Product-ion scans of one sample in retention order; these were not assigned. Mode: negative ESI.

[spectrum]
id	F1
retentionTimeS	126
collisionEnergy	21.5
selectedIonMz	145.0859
> {99.924, 7%}
> {100.932, 84%}
> {101.932, 9%}
> {115.919, 100%}
> {116.919, 10%}
> {116.927, 4%}

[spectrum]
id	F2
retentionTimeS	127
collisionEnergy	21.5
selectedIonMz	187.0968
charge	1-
> {59.012, 2%}
> {99.924, 3%}
> {125.096, 50%}
> {141.128, 2%}
> {143.107, 2%}
> {143.897, 2%}
> {158.892, 4%}
> {159.893, 5%}
> {169.087, 2%}
> {187.097, 100%}

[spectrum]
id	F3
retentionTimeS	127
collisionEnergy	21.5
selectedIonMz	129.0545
> {74.092, 12%}
> {84.937, 20%}
> {84.983, 16%}
> {85.028, 69%}
> {99.924, 100%}
> {101.023, 15%}
> {129.054, 31%}

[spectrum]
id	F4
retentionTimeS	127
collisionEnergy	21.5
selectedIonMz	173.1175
> {59.012, 13%}
> {69.894, 20%}
> {99.924, 79%}
> {100.932, 31%}
> {111.080, 78%}
> {115.919, 83%}
> {116.927, 98%}
> {129.878, 21%}
> {129.935, 18%}
> {173.117, 100%}

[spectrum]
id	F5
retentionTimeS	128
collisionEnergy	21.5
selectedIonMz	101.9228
> {99.924, 100%}
> {101.923, 37%}

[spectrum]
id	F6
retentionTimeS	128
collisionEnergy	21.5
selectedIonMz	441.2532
> {52.971, 2%}
> {65.091, 2%}
> {112.984, 12%}
> {154.895, 6%}
> {293.180, 24%}
> {349.099, 4%}
> {441.253, 100%}

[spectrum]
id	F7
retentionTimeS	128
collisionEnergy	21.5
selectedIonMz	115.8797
> {71.071, 9%}
> {99.924, 100%}
> {115.880, 5%}

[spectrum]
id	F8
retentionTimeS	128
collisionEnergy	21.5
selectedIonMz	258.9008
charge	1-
> {99.924, 5%}
> {200.858, 100%}

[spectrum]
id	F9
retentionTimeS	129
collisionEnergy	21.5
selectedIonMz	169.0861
> {71.049, 9%}
> {97.064, 7%}
> {125.060, 5%}
> {125.096, 100%}
> {134.865, 5%}
> {134.894, 10%}
> {169.086, 32%}

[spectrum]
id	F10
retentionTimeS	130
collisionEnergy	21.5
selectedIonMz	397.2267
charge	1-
> {73.959, 1%}
> {174.127, 1%}
> {204.257, 1%}
> {299.942, 1%}
> {342.343, 1%}
> {383.177, 1%}
> {397.226, 100%}

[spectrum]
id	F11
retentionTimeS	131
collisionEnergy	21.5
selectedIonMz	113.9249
> {68.994, 20%}
> {69.998, 17%}
> {70.028, 1%}
> {97.930, 10%}
> {113.925, 100%}

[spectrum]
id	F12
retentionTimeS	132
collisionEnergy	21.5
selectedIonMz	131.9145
> {99.924, 6%}
> {100.932, 6%}
> {115.919, 100%}

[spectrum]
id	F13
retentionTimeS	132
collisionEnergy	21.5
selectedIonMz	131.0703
> {85.064, 14%}
> {87.044, 38%}
> {98.938, 5%}
> {99.924, 36%}
> {113.925, 100%}
> {131.070, 28%}

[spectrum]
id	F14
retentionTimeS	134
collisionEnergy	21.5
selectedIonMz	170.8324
> {109.064, 6%}
> {126.099, 6%}
> {127.075, 46%}
> {127.112, 8%}
> {170.832, 100%}

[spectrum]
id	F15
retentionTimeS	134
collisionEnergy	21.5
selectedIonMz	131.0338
> {71.019, 11%}
> {85.065, 15%}
> {87.044, 32%}
> {98.937, 4%}
> {99.924, 32%}
> {113.022, 3%}
> {113.925, 100%}
> {131.034, 12%}

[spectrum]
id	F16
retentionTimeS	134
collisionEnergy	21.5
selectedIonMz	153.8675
> {59.957, 3%}
> {110.983, 7%}
> {121.896, 2%}
> {153.868, 100%}

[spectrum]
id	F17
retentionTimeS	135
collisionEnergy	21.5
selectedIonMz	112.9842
> {68.994, 100%}
> {112.984, 9%}

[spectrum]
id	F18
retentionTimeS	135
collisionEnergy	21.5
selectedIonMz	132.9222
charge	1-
> {100.932, 9%}
> {115.919, 100%}
> {116.920, 4%}
> {132.922, 20%}

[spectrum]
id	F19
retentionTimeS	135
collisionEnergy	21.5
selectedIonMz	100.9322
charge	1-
> {83.929, 1%}
> {100.932, 100%}

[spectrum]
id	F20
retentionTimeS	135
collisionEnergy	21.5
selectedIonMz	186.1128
> {115.919, 2%}
> {125.096, 73%}
> {127.889, 4%}
> {139.888, 5%}
> {141.904, 3%}
> {142.095, 5%}
> {158.893, 5%}
> {169.086, 2%}
> {186.113, 100%}

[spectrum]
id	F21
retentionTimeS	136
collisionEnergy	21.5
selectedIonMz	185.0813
> {99.924, 10%}
> {123.080, 14%}
> {125.096, 23%}
> {138.890, 14%}
> {139.888, 10%}
> {140.899, 18%}
> {141.091, 100%}
> {156.893, 28%}
> {167.070, 7%}
> {185.081, 92%}

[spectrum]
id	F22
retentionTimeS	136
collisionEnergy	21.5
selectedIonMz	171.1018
> {59.012, 6%}
> {71.070, 13%}
> {71.075, 8%}
> {71.078, 6%}
> {113.925, 5%}
> {114.933, 8%}
> {115.919, 7%}
> {127.075, 58%}
> {127.112, 10%}
> {171.102, 100%}

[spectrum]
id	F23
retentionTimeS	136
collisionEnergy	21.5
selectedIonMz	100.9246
> {99.924, 29%}
> {100.925, 22%}
> {100.932, 100%}
> {100.967, 1%}

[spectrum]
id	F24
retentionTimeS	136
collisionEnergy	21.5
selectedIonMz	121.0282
> {70.895, 7%}
> {94.028, 5%}
> {121.028, 100%}

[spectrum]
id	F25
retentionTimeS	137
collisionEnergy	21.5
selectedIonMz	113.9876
> {68.994, 100%}
> {69.998, 85%}
> {97.930, 69%}
> {113.988, 16%}

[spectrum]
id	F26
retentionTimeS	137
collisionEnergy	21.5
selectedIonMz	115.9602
> {69.897, 15%}
> {99.924, 100%}

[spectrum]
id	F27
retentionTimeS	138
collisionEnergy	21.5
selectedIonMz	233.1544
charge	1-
> {84.098, 1%}
> {159.065, 1%}
> {163.118, 1%}
> {178.791, 1%}
> {188.942, 2%}
> {233.154, 100%}

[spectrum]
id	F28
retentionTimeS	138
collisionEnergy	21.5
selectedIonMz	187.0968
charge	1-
> {99.924, 2%}
> {113.925, 3%}
> {116.927, 2%}
> {125.096, 49%}
> {126.099, 2%}
> {143.898, 2%}
> {158.892, 3%}
> {159.893, 2%}
> {169.086, 2%}
> {187.097, 100%}

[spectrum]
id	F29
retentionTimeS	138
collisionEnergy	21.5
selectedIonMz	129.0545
> {57.033, 17%}
> {84.984, 21%}
> {85.028, 52%}
> {99.925, 100%}
> {129.055, 62%}

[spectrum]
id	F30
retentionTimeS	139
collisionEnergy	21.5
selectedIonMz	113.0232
> {68.994, 100%}

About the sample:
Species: Solanum lycopersicum
Acquired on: Thermo Q Exactive Plus Orbitrap
Material: roots
Strain: Moneymaker
Method: C30 reversed phase, negative mode
Extract: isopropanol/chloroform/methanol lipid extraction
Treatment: control (no waterlogging)
Sample: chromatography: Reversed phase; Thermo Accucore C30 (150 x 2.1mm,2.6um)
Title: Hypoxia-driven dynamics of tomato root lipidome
